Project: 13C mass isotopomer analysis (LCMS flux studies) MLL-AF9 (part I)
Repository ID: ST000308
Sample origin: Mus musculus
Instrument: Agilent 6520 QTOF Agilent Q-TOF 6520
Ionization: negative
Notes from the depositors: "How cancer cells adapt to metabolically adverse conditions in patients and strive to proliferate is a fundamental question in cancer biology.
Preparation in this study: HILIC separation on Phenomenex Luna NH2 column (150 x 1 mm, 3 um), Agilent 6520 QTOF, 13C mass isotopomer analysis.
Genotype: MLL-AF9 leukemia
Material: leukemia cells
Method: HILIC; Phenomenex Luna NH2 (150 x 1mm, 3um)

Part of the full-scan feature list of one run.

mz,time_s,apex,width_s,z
691.569,135,8.8e3,7,-
119.036,135,8.1e3,14,-
656.570,136,6.1e4,15,-
660.557,136,4.8e4,16,-
659.544,137,1.2e5,16,-
449.339,137,1.2e5,7,1
668.610,137,8.3e4,14,1
685.603,137,6.6e4,20,-
677.549,137,5.6e4,16,1
658.581,137,5.0e4,16,-
661.543,137,4.5e4,16,-
233.154,137,2.7e4,4,1
642.592,137,2.3e4,18,1
635.208,137,2.1e4,9,1
321.074,137,2.1e4,7,1
515.150,137,1.0e4,9,1
395.095,137,9.6e3,5,-
635.488,137,5.9e3,6,1
441.132,138,2.7e5,7,1
405.155,138,7.5e4,8,1
467.312,138,2.2e4,35,1
473.383,138,1.7e4,9,1
599.232,138,1.4e4,9,1
701.583,138,1.2e4,12,1
453.330,138,7.2e3,10,1
641.571,138,7.1e3,23,-
479.173,138,6.7e3,9,-
359.117,138,6.5e3,18,1
521.109,139,2.0e4,6,1
285.098,139,1.9e4,9,1
271.100,139,1.7e4,5,-
520.113,139,1.5e4,6,-
425.303,139,1.5e4,23,-
465.297,139,1.2e4,7,-
525.144,139,1.1e4,5,1
271.155,139,9.7e3,7,-
503.099,139,7.4e3,4,-
556.321,140,1.0e5,6,1
528.289,140,3.0e4,5,-
502.271,140,1.9e4,7,1
